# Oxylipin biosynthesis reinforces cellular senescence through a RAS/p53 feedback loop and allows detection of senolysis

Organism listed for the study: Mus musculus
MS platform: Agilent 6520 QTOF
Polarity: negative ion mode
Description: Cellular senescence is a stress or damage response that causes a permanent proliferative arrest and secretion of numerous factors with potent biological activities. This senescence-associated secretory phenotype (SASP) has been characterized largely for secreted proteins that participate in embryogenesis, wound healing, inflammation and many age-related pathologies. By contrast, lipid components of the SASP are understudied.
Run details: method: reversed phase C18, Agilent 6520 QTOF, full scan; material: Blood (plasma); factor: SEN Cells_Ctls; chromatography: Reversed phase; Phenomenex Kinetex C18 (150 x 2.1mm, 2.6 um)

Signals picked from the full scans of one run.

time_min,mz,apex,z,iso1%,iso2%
32.74,795.614,1.2e3,-,-,-
32.74,841.967,1.2e3,-,-,-
32.74,227.195,1.0e3,-,-,-
32.74,791.679,9.7e2,-,-,-
32.76,340.329,2.2e3,-,-,-
32.76,425.333,1.1e3,-,-,-
32.76,763.694,1.1e3,-,-,-
32.76,801.614,1.0e3,-,-,-
32.76,151.073,1.0e3,-,-,-
32.77,768.549,2.1e3,-,-,-
32.77,111.079,1.8e3,-,-,-
32.77,756.554,1.5e3,-,-,-
32.77,157.051,1.3e3,-,-,-
32.77,143.104,1.1e3,-,-,-
32.77,713.583,1.0e3,-,-,-
32.77,209.184,8.8e2,-,-,-
32.79,498.915,1.6e3,-,-,-
32.79,852.602,1.4e3,-,-,-
32.79,836.549,1.3e3,1,63,-
32.79,691.600,1.0e3,-,-,-
32.79,824.565,8.9e2,-,-,-
32.81,157.088,2.0e3,-,-,-
32.81,772.653,1.1e3,-,-,-
32.81,184.176,1.0e3,-,-,-
32.81,109.030,8.8e2,-,-,-
32.81,819.697,8.2e2,-,-,-
32.81,525.402,8.1e2,-,-,-
32.82,493.270,1.8e3,-,-,-
32.82,143.069,1.6e3,-,-,-
32.82,716.536,1.6e3,-,-,-
32.82,165.091,1.3e3,-,-,-
32.82,209.114,1.2e3,-,-,-
32.82,391.353,1.1e3,-,-,-
32.84,200.119,2.2e3,-,-,-
32.84,297.238,1.7e3,-,-,-
32.84,633.459,1.2e3,-,-,-
32.84,709.943,1.0e3,-,-,-
32.86,822.569,1.3e3,-,-,-
32.86,381.351,1.3e3,-,-,-
32.86,190.944,1.2e3,-,-,-
32.86,840.585,1.2e3,-,-,-
32.86,761.685,1.0e3,-,-,-
32.86,311.250,9.7e2,-,-,-
32.86,811.542,9.5e2,-,-,-
32.87,181.156,1.0e3,-,-,-
32.87,753.538,9.3e2,-,-,-
32.89,777.561,2.3e3,-,-,-
32.89,325.234,2.0e3,-,-,-
32.89,241.141,1.8e3,-,-,-
32.89,704.593,1.6e3,-,-,-
32.89,708.501,1.4e3,-,-,-
32.89,717.565,1.3e3,-,-,-
32.89,905.649,1.1e3,-,-,-
32.89,739.553,9.7e2,-,-,-
32.89,738.516,9.6e2,-,-,-
32.89,523.403,9.2e2,-,-,-
32.91,167.105,1.2e3,-,-,-
32.91,181.086,1.2e3,-,-,-
32.91,675.612,1.1e3,-,-,-
32.91,577.518,1.1e3,-,-,-
32.91,757.577,8.5e2,-,-,-
32.92,157.083,1.5e3,-,-,-
32.92,147.070,8.0e2,-,-,-
32.92,118.060,7.9e2,-,-,-
32.94,865.594,1.9e3,-,-,-
32.94,863.609,1.7e3,-,-,-
32.94,802.581,1.1e3,-,-,-
32.94,311.217,1.1e3,-,-,-
32.94,582.511,9.8e2,-,-,-
32.94,842.592,9.3e2,-,-,-
32.94,893.668,8.4e2,-,-,-
32.94,599.510,7.9e2,-,-,-
32.96,171.066,1.3e3,-,-,-
32.97,204.970,1.7e3,-,-,-
32.97,171.100,1.5e3,-,-,-
32.97,633.604,9.2e2,-,-,-
32.99,257.165,2.0e3,-,-,-
32.99,200.120,1.6e3,-,-,-
32.99,607.500,7.8e2,-,-,-
33.01,195.137,1.4e3,-,-,-
33.01,846.675,1.1e3,-,-,-
33.01,183.065,1.1e3,-,-,-
33.01,321.175,1.1e3,-,-,-
33.01,779.573,1.0e3,-,-,-
33.01,184.178,7.8e2,-,-,-
33.03,159.069,1.5e3,-,-,-
33.03,151.075,9.6e2,-,-,-
33.03,675.607,8.7e2,-,-,-
33.04,825.629,1.4e3,-,-,-
33.04,826.614,1.4e3,-,-,-
33.04,403.315,1.3e3,-,-,-
33.04,787.540,1.0e3,-,-,-
33.04,777.437,9.9e2,-,-,-
33.04,848.541,9.6e2,-,-,-
33.04,187.059,9.6e2,-,-,-
33.04,717.539,8.9e2,-,-,-
33.04,1079.284,8.5e2,-,-,-
33.06,221.151,1.6e3,-,-,-
33.06,507.462,1.5e3,-,-,-
33.06,185.083,1.2e3,-,-,-
33.06,149.010,1.1e3,-,-,-
33.06,84.011,1.1e3,-,-,-
33.06,411.300,7.6e2,-,-,-
33.08,123.080,9.8e2,-,-,-
33.08,81.035,8.5e2,-,-,-
33.08,151.111,8.1e2,-,-,-
33.09,594.510,1.9e3,-,-,-
33.09,229.173,1.8e3,-,-,-
33.09,840.575,1.3e3,-,-,-
33.09,828.517,8.4e2,-,-,-
33.11,141.050,2.3e3,-,-,-
33.11,409.326,1.2e3,-,-,-
33.11,563.513,9.5e2,-,-,-
33.11,725.531,9.0e2,-,-,-
33.11,510.476,8.2e2,-,-,-
33.11,633.449,8.2e2,-,-,-
33.13,534.487,2.3e3,-,-,-
33.13,304.235,1.6e3,-,-,-
33.13,703.526,1.5e3,-,-,-
33.13,133.052,1.4e3,-,-,-
33.14,520.911,2.0e3,-,-,-
33.14,598.530,1.8e3,-,-,-
33.14,725.518,1.5e3,-,-,-
33.14,399.210,9.3e2,-,-,-
33.14,838.581,7.8e2,-,-,-
33.16,143.034,9.6e2,-,-,-
33.16,886.523,9.5e2,-,-,-
33.16,167.105,9.0e2,-,-,-
33.16,786.531,8.4e2,-,-,-
33.16,165.091,8.3e2,-,-,-
33.16,753.548,7.8e2,-,-,-
33.19,648.482,1.2e3,-,-,-
33.19,965.996,1.1e3,-,-,-
33.19,514.895,1.0e3,-,-,-
33.19,795.574,8.2e2,1,68,-
33.19,841.586,7.8e2,-,-,-
33.21,195.133,1.3e3,-,-,-
33.21,325.237,1.3e3,-,-,-
33.21,123.077,1.0e3,-,-,-
33.23,157.050,1.3e3,-,-,-
33.23,137.094,8.3e2,-,-,-
33.23,167.140,8.0e2,-,-,-
33.24,293.176,1.8e3,-,-,-
33.24,805.527,1.4e3,-,-,-
33.24,818.580,1.2e3,1,57,-
33.24,762.566,1.1e3,-,-,-
33.24,830.560,9.2e2,-,-,-
33.26,816.556,7.7e2,-,-,-
33.28,715.508,1.6e3,-,-,-
33.28,490.330,1.4e3,-,-,-
33.28,89.026,1.1e3,-,-,-
33.29,761.583,2.1e3,-,-,-
33.29,623.468,2.0e3,-,-,-
33.29,777.565,1.9e3,-,-,-
33.29,1122.018,9.5e2,-,-,-
33.29,231.123,8.8e2,-,-,-
33.29,983.012,7.7e2,-,-,-
33.31,802.566,1.3e3,-,-,-
33.33,139.076,1.4e3,-,-,-
33.33,794.566,7.6e2,-,-,-
33.34,1036.987,9.5e2,-,-,-
33.36,761.568,1.3e3,-,-,-
33.38,715.514,1.9e3,-,-,-
33.38,791.540,1.1e3,-,-,-
33.40,152.986,1.3e3,-,-,-
33.40,200.120,9.6e2,-,-,-
33.40,117.019,8.3e2,-,-,-
33.41,716.526,9.3e2,-,-,-
33.41,101.007,9.0e2,-,-,-
33.43,747.515,1.0e3,-,-,-
33.45,865.580,1.4e3,-,-,-
33.50,777.550,1.3e3,-,-,-
33.50,341.964,1.0e3,-,-,-
33.55,199.168,1.0e3,-,-,-
33.55,983.027,9.9e2,-,-,-
33.58,96.961,1.8e3,-,-,-
33.58,174.967,9.4e2,-,-,-
33.60,204.971,1.3e3,-,-,-
33.61,841.964,8.7e2,-,-,-
33.65,285.032,1.0e3,-,-,-
33.65,418.325,7.7e2,-,-,-
33.65,769.867,7.7e2,-,-,-
33.70,249.963,8.2e2,-,-,-
33.73,714.506,1.2e3,-,-,-
33.73,555.997,8.4e2,-,-,-
33.75,218.931,1.2e3,-,-,-
33.78,101.002,1.5e3,-,-,-
33.82,268.953,1.4e3,-,-,-
33.85,395.937,8.3e2,-,-,-
33.88,114.989,1.2e3,-,-,-
33.90,1036.995,1.1e3,-,-,-
33.93,1055.938,1.7e3,-,-,-
33.95,216.934,1.6e3,-,-,-
33.98,1112.986,1.1e3,-,-,-
34.02,268.957,1.0e3,-,-,-
34.04,172.940,1.1e3,-,-,-
34.05,770.862,8.2e2,-,-,-
34.09,127.001,9.2e2,-,-,-
34.10,218.933,1.1e3,-,-,-
34.15,249.965,1.7e3,-,-,-
34.15,416.983,1.0e3,-,-,-
34.15,574.967,8.4e2,-,-,-
34.19,172.941,1.1e3,-,-,-
34.20,201.026,1.4e3,-,-,-
34.20,532.981,8.0e2,-,-,-
34.22,180.974,1.3e3,-,-,-
34.22,268.953,9.0e2,-,-,-
34.25,219.004,9.9e2,-,-,-
34.32,116.972,1.7e3,-,-,-
34.34,114.990,1.4e3,-,-,-
34.34,492.969,1.2e3,-,-,-
34.36,520.910,1.7e3,-,-,-
34.36,362.940,1.3e3,-,-,-
34.39,294.962,9.2e2,-,-,-
34.41,226.978,1.2e3,-,-,-
34.41,220.995,1.1e3,-,-,-
34.42,176.990,1.8e3,-,-,-
34.49,268.955,8.8e2,-,-,-
34.49,180.972,8.2e2,-,-,-
34.51,299.006,1.5e3,-,-,-
34.51,492.966,1.1e3,-,-,-
34.56,249.963,1.7e3,-,-,-
34.56,1036.996,9.5e2,-,-,-
34.57,176.989,2.0e3,-,-,-
34.62,268.953,8.3e2,-,-,-
34.89,116.972,1.0e3,-,-,-
34.93,983.020,9.4e2,-,-,-
34.94,176.987,1.7e3,-,-,-
34.96,218.006,1.7e3,-,-,-
35.06,1037.001,9.1e2,-,-,-
35.11,384.937,1.3e3,-,-,-
35.21,680.034,7.6e2,-,-,-
35.31,374.991,8.1e2,-,-,-
35.33,268.955,7.9e2,-,-,-
35.40,556.001,1.3e3,-,-,-
35.43,249.964,1.2e3,-,-,-
35.45,238.949,9.0e2,-,-,-
35.52,226.978,9.1e2,-,-,-
35.67,520.913,1.0e3,-,-,-
35.72,384.935,1.5e3,-,-,-
